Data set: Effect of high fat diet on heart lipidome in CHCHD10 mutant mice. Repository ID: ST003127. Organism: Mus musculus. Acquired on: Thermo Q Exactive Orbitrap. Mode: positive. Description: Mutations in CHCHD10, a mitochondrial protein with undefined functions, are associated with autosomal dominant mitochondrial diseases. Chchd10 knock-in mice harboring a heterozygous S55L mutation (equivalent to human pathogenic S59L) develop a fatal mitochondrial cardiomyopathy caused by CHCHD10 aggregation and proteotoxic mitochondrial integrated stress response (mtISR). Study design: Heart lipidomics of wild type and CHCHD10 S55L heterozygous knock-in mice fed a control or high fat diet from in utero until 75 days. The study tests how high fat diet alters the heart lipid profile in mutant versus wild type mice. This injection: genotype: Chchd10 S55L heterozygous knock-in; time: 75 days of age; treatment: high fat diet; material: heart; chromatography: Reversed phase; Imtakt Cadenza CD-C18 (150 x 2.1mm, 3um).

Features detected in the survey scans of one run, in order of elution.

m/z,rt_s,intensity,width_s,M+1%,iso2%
287.889,5,2.9e5,6,-,-
328.915,18,3.3e5,23,-,-
630.071,108,5.2e5,6,19,-
608.088,109,9.1e5,7,28,7
892.290,109,3.9e5,6,-,-
786.163,110,1.5e6,7,32,12
487.116,110,1.1e6,6,25,-
276.191,110,9.6e5,6,-,-
807.435,110,5.6e5,6,36,-
730.237,110,4.7e5,5,-,-
562.094,110,2.7e5,6,-,-
349.054,111,5.6e6,7,10,2
399.144,111,3.3e6,5,-,-
697.099,111,2.2e6,4,-,-
489.114,111,2.1e6,7,15,-
305.047,111,1.8e6,6,9,-
343.234,111,1.3e6,5,16,-
301.152,111,1.0e6,5,-,-
696.116,111,9.9e5,4,-,-
369.249,111,9.5e5,7,22,-
364.064,111,5.6e5,8,-,-
338.030,111,5.5e5,6,-,-
584.205,111,4.4e5,5,-,-
362.228,111,3.9e5,6,-,-
555.142,111,3.8e5,6,-,-
432.281,111,3.0e5,5,-,-
613.160,111,2.9e5,9,-,-
503.318,111,2.7e5,4,-,-
308.090,112,5.9e6,16,12,4
369.213,112,8.9e5,6,-,-
364.244,112,3.5e5,6,-,-
385.128,112,3.4e5,14,-,-
280.092,113,3.6e6,7,-,-
262.128,113,1.7e6,16,-,-
284.137,113,1.5e6,5,-,-
268.163,113,5.5e5,6,-,-
371.036,115,1.9e6,9,8,-
265.111,115,1.8e6,9,-,-
408.992,115,1.0e6,7,-,-
386.026,115,7.8e5,10,-,-
370.052,115,7.4e5,8,-,-
408.008,115,4.9e5,7,-,-
332.163,115,4.9e5,8,-,-
393.017,115,4.2e5,6,-,-
390.010,115,4.2e5,6,-,-
395.168,115,4.0e5,7,-,-
352.054,115,3.7e5,6,-,-
423.981,115,2.7e5,5,-,-
387.010,116,2.3e6,10,14,6
330.072,116,1.7e6,9,14,-
368.028,116,1.0e6,7,-,-
286.105,116,8.2e5,6,-,-
274.873,116,7.6e5,6,-,-
265.212,116,7.0e5,7,-,-
307.222,116,6.9e5,6,-,-
424.965,116,6.5e5,9,-,-
323.217,116,6.2e5,6,-,-
337.908,116,5.9e5,5,-,-
384.002,116,5.5e5,6,-,-
405.984,116,5.0e5,5,-,-
390.259,116,5.0e5,13,-,-
258.899,116,4.8e5,5,-,-
443.062,116,4.4e5,6,-,-
339.057,116,3.9e5,5,-,-
338.039,116,3.6e5,7,-,-
459.036,116,3.5e5,5,-,-
365.105,116,3.2e5,6,-,-
469.096,116,3.0e5,7,-,-
290.847,116,2.9e5,6,-,-
322.065,116,2.8e5,12,-,-
261.928,116,2.7e5,5,-,-
332.254,117,2.6e6,6,17,-
267.110,117,2.4e6,8,12,-
354.984,117,1.8e6,6,-,-
448.098,117,1.7e6,6,-,-
339.011,117,1.1e6,6,-,-
422.862,117,9.1e5,5,-,-
406.888,117,9.1e5,5,-,-
323.084,117,9.0e5,5,-,-
369.984,117,8.9e5,6,-,-
365.228,117,8.7e5,6,-,-
285.895,117,7.6e5,6,-,-
301.102,117,6.7e5,7,-,-
385.958,117,6.6e5,6,-,-
307.110,117,6.5e5,5,-,-
392.949,117,6.4e5,6,-,-
269.921,117,6.3e5,6,-,-
259.892,117,6.1e5,6,-,-
397.059,117,6.0e5,8,-,-
464.072,117,5.9e5,5,-,-
353.882,117,5.6e5,6,-,-
275.866,117,5.0e5,5,-,-
357.174,117,4.7e5,6,-,-
251.136,117,4.4e5,7,-,-
318.002,117,4.4e5,5,-,-
401.114,117,4.4e5,10,-,-
343.853,117,4.3e5,5,-,-
408.885,117,4.3e5,3,-,-
390.914,117,3.7e5,5,-,-
530.998,117,3.7e5,6,-,-
253.947,117,3.7e5,5,-,-
547.266,117,3.6e5,5,-,-
354.994,117,3.3e5,6,-,-
280.046,117,3.3e5,7,-,-
305.918,117,3.1e5,5,-,-
328.223,117,3.0e5,7,-,-
321.934,117,2.7e5,5,-,-
364.904,118,5.6e6,6,-,-
495.926,118,3.4e6,6,-,-
332.956,118,3.3e6,7,-,-
511.900,118,3.3e6,6,8,28
285.128,118,3.0e6,7,8,-
317.029,118,2.6e6,7,-,-
344.999,118,2.4e6,7,7,13
346.046,118,2.3e6,8,14,14
473.944,118,2.2e6,6,-,-
366.901,118,1.7e6,6,-,-
457.970,118,1.5e6,6,-,-
333.002,118,1.5e6,6,-,-
658.897,118,1.4e6,5,-,-
527.874,118,1.3e6,6,-,-
479.952,118,1.2e6,6,-,-
416.197,118,1.2e6,7,-,-
479.999,118,1.1e6,6,-,-
464.025,118,1.1e6,6,-,-
432.171,118,1.0e6,7,-,-
674.870,118,1.0e6,6,-,-
301.055,118,9.8e5,5,-,-
620.940,118,7.9e5,6,-,-
370.958,118,7.9e5,7,-,-
497.923,118,7.3e5,6,-,-
408.924,118,7.1e5,6,-,-
316.982,118,7.1e5,5,-,-
296.020,118,7.0e5,8,-,-
354.010,118,7.0e5,6,-,-
491.995,118,6.9e5,5,-,-
432.269,118,6.9e5,5,-,-
321.201,118,6.8e5,8,-,-
424.859,118,6.2e5,5,-,-
585.833,118,6.0e5,5,-,-
493.043,118,6.0e5,6,-,-
501.980,118,5.9e5,5,-,-
295.000,118,5.9e5,5,-,-
652.888,118,5.9e5,5,-,-
534.006,118,5.7e5,10,-,-
370.968,118,5.6e5,6,-,-
660.893,118,5.3e5,3,-,-
432.891,118,5.1e5,5,-,-
690.844,118,4.9e5,3,-,-
407.238,118,4.9e5,5,-,-
279.191,118,4.8e5,7,-,-
512.025,118,4.6e5,6,-,-
438.836,118,4.4e5,5,-,-
321.892,118,4.3e5,6,-,-
532.955,118,4.2e5,5,-,-
484.862,118,3.9e5,5,-,-
334.952,118,3.9e5,5,-,-
468.888,118,3.8e5,5,-,-
517.954,118,3.7e5,5,-,-
386.942,118,3.7e5,6,-,-
266.074,118,3.5e5,5,-,-
333.975,118,3.5e5,8,-,-
460.014,118,3.5e5,5,-,-
306.188,118,3.3e5,7,-,-
356.982,118,3.2e5,5,-,-
555.921,118,3.2e5,5,-,-
444.040,118,3.1e5,6,-,-
614.933,118,3.0e5,5,-,-
369.025,118,3.0e5,5,-,-
457.042,118,3.0e5,7,-,-
323.037,118,2.8e5,7,-,-
422.972,118,2.8e5,5,-,-
337.866,118,2.8e5,6,-,-
539.021,119,4.0e6,6,15,25
435.988,119,3.6e6,6,8,17
451.962,119,3.0e6,5,4,26
414.006,119,2.6e6,6,11,25
398.032,119,2.5e6,7,-,-
523.048,119,2.5e6,6,-,-
329.025,119,2.2e6,7,-,-
422.139,119,2.0e6,7,8,-
262.164,119,1.9e6,10,14,-
322.054,119,1.8e6,7,-,-
454.040,119,1.8e6,6,18,-
442.043,119,1.7e6,6,-,-
458.017,119,1.6e6,7,-,-
420.014,119,1.2e6,6,-,-
561.003,119,1.2e6,6,-,-
310.974,119,1.2e6,7,-,-
282.048,119,1.1e6,9,-,-
438.113,119,9.8e5,7,-,-
636.914,119,9.8e5,6,-,-
404.087,119,9.6e5,6,-,-
489.919,119,9.3e5,5,-,-
723.973,119,9.0e5,5,-,-
470.014,119,8.9e5,6,-,-
326.948,119,8.7e5,7,-,-
576.977,119,8.6e5,6,-,-
420.061,119,8.2e5,6,-,-
438.066,119,8.1e5,5,36,-
501.065,119,8.0e5,6,-,-
811.031,119,7.7e5,6,-,-
598.959,119,7.5e5,6,-,-
605.014,119,6.8e5,6,-,-
686.017,119,6.8e5,6,-,-
273.018,119,6.3e5,6,-,-
332.096,119,6.3e5,8,-,-
676.868,119,6.1e5,5,-,-
295.047,119,5.9e5,6,-,-
389.179,119,5.7e5,8,-,-
886.943,119,5.7e5,5,-,-
848.988,119,5.7e5,6,-,-
789.049,119,5.6e5,5,-,-
773.076,119,5.6e5,5,-,-
426.116,119,5.5e5,7,-,-
529.871,119,5.3e5,5,-,-
507.970,119,5.3e5,5,-,-
376.050,119,5.2e5,6,-,-
426.069,119,5.2e5,5,-,-
701.992,119,5.1e5,6,-,-
288.992,119,5.1e5,6,-,-
582.985,119,5.0e5,5,-,-
626.995,119,5.0e5,6,-,-
761.928,119,4.9e5,5,-,-
730.028,119,4.9e5,6,-,-
475.941,119,4.9e5,5,-,-
589.040,119,4.8e5,6,-,-
306.081,119,4.8e5,6,-,-
457.301,119,4.6e5,9,-,-
300.084,119,4.6e5,19,-,-
551.131,119,4.5e5,5,-,-
578.974,119,4.2e5,3,-,-
870.970,119,4.2e5,5,-,-
567.057,119,4.1e5,6,-,-
642.969,119,3.9e5,8,-,-
708.046,119,3.9e5,5,-,-
745.954,119,3.9e5,6,-,-
739.946,119,3.8e5,5,-,-
549.980,119,3.7e5,7,-,-
638.912,119,3.7e5,6,-,-
783.910,119,3.3e5,7,-,-
545.030,119,3.1e5,5,-,-
579.055,119,3.0e5,5,-,-
410.142,119,2.9e5,5,-,-
491.916,119,2.9e5,5,-,-
522.120,119,2.9e5,3,-,-
746.001,119,2.8e5,6,-,-
509.017,119,2.8e5,7,-,-
480.123,119,2.7e5,9,-,-
251.036,120,1.9e6,7,-,-
284.098,120,1.1e6,8,-,-
537.168,120,1.0e6,7,23,-
559.150,120,1.0e6,7,-,-
545.076,120,8.6e5,6,-,-
666.113,120,7.7e5,5,-,-
629.314,120,7.1e5,8,-,-
258.064,120,6.7e5,9,-,-
525.285,120,6.5e5,6,-,-
682.088,120,6.5e5,6,-,-
315.142,120,5.8e5,7,-,-
313.051,120,5.3e5,7,-,-
415.156,120,5.0e5,8,-,-
644.131,120,4.5e5,6,-,-
626.079,120,4.0e5,5,-,-
525.043,120,3.5e5,5,-,-
310.175,120,3.4e5,14,-,-
523.104,120,3.3e5,5,-,-
346.233,120,3.1e5,10,-,-
575.124,122,2.9e6,13,21,-
276.180,122,2.2e6,9,18,-
564.358,122,1.2e6,8,30,-
585.287,122,9.7e5,7,30,-
264.143,122,6.5e5,8,-,-
608.384,122,6.3e5,9,52,-
300.277,122,4.1e5,10,34,-
652.410,122,3.6e5,9,-,-
474.068,122,3.4e5,7,-,-
673.339,122,3.2e5,7,-,-
254.069,122,2.9e5,10,-,-
453.209,123,2.8e6,7,24,7
268.103,123,2.7e6,9,13,-
497.235,123,2.2e6,8,26,6
520.332,123,1.8e6,8,24,5
541.261,123,1.5e6,8,22,-
427.108,123,4.3e5,7,-,-
599.547,123,2.9e5,8,-,-
365.157,124,4.0e6,7,15,7
409.183,124,3.6e6,8,19,-
432.280,124,2.9e6,8,21,3
388.253,124,2.9e6,8,17,-
476.306,124,2.6e6,8,21,-
443.082,124,9.6e5,9,-,-
415.253,124,4.9e5,6,-,-
344.227,125,2.4e6,7,22,-
321.130,125,2.0e6,7,19,6
300.201,125,1.2e6,7,16,53
371.227,125,7.0e5,9,16,-
283.175,125,6.9e5,7,-,-
327.201,125,5.2e5,8,-,-
345.077,125,3.1e5,23,-,-
316.211,125,2.7e5,8,-,-
277.104,126,1.1e6,7,6,-
260.185,126,1.1e6,8,16,-
298.096,126,8.0e5,8,14,-
304.211,127,5.4e6,8,15,2
361.139,127,4.6e5,9,23,-
676.410,127,3.1e5,8,40,-
588.358,129,7.7e5,8,25,-
632.384,129,5.5e5,8,24,-
317.093,130,1.4e6,8,11,9
500.306,130,8.2e5,7,24,-
544.332,130,7.9e5,8,30,-
734.452,130,4.9e5,8,35,-
301.119,130,4.1e5,8,10,-
565.261,130,3.8e5,7,34,-
609.287,130,3.6e5,8,28,-
521.235,130,3.5e5,8,22,-
321.147,130,3.3e5,7,21,-
711.355,130,3.3e5,7,47,-
359.103,131,2.5e6,8,15,10
690.426,131,8.8e5,8,35,-
456.279,131,6.4e5,8,15,-
667.329,131,5.1e5,8,33,-
343.129,131,3.8e5,8,-,-
298.201,131,3.3e5,8,28,-
477.209,131,3.1e5,7,-,-
303.137,131,2.9e5,7,11,-
602.374,132,2.0e6,8,27,6
646.400,132,1.5e6,7,35,10
579.277,132,1.0e6,7,21,8
623.303,132,8.4e5,7,28,-
330.227,132,4.1e5,7,-,-
412.253,132,2.8e5,7,24,-
558.348,133,2.2e6,8,29,7
514.322,133,2.0e6,7,28,-
310.201,133,7.6e5,9,15,-
535.251,133,7.5e5,8,30,-
286.201,133,4.5e5,9,17,-
470.295,134,1.6e6,8,24,4
491.225,134,7.4e5,7,23,-
426.269,136,8.9e5,8,22,-
447.198,136,5.1e5,7,19,-
382.243,136,3.5e5,7,17,-
288.216,137,4.5e5,8,21,-
403.172,137,3.5e5,7,28,-
615.403,137,3.2e5,8,-,-
359.146,137,3.1e5,7,19,-
890.530,137,2.8e5,7,30,-
846.504,138,3.9e5,6,43,-
758.452,139,6.7e5,7,43,-
802.478,139,6.3e5,6,30,-
586.379,139,3.3e5,8,32,-
332.243,140,4.8e6,11,20,2
714.426,140,6.7e5,6,44,12
860.520,140,5.6e5,6,41,13
542.353,140,4.4e5,7,30,-
670.400,140,3.8e5,7,42,-
904.546,140,3.7e5,6,40,-
498.327,140,3.4e5,8,29,-
630.405,140,3.1e5,7,34,-
772.468,142,6.8e5,7,36,16
816.494,142,6.7e5,7,51,15
728.442,143,5.8e5,10,37,-
684.415,144,3.1e5,13,41,-
399.144,148,7.3e5,63,-,-
358.258,152,1.8e6,11,21,3
314.232,154,5.4e5,12,20,-
282.146,155,2.8e5,9,16,-
316.248,161,7.0e5,10,19,-
384.274,167,2.2e6,10,24,3
368.279,177,9.3e5,10,23,3
388.306,179,3.5e5,10,22,-
583.254,193,7.8e5,10,40,8
342.263,194,7.8e5,10,18,-
368.279,195,1.1e6,8,-,-
372.319,195,7.8e5,95,-,-
371.036,195,2.9e5,21,-,-
435.332,197,5.2e5,8,-,-
491.395,197,4.8e5,10,-,-
394.269,198,1.1e6,8,34,-
327.007,198,1.0e6,10,-,-
414.214,198,7.4e5,8,-,-
505.410,198,4.3e5,11,-,-
419.301,198,3.7e5,5,-,-
768.536,199,1.4e6,8,43,-
329.004,199,8.3e5,10,-,-
388.341,199,6.3e5,140,25,-
382.294,200,5.3e5,10,-,-
398.240,200,3.6e5,8,-,-
412.305,204,4.9e6,11,27,2
516.331,206,3.3e5,9,-,-
488.300,206,2.9e5,11,45,-
460.268,207,5.5e6,9,32,6
344.279,207,4.2e6,9,23,3
432.237,207,3.2e6,9,27,5
453.166,207,1.2e6,9,30,7
502.315,207,5.5e5,9,36,-
459.248,207,3.2e5,10,35,-
570.316,207,3.2e5,10,28,-
583.254,211,3.0e6,11,35,7
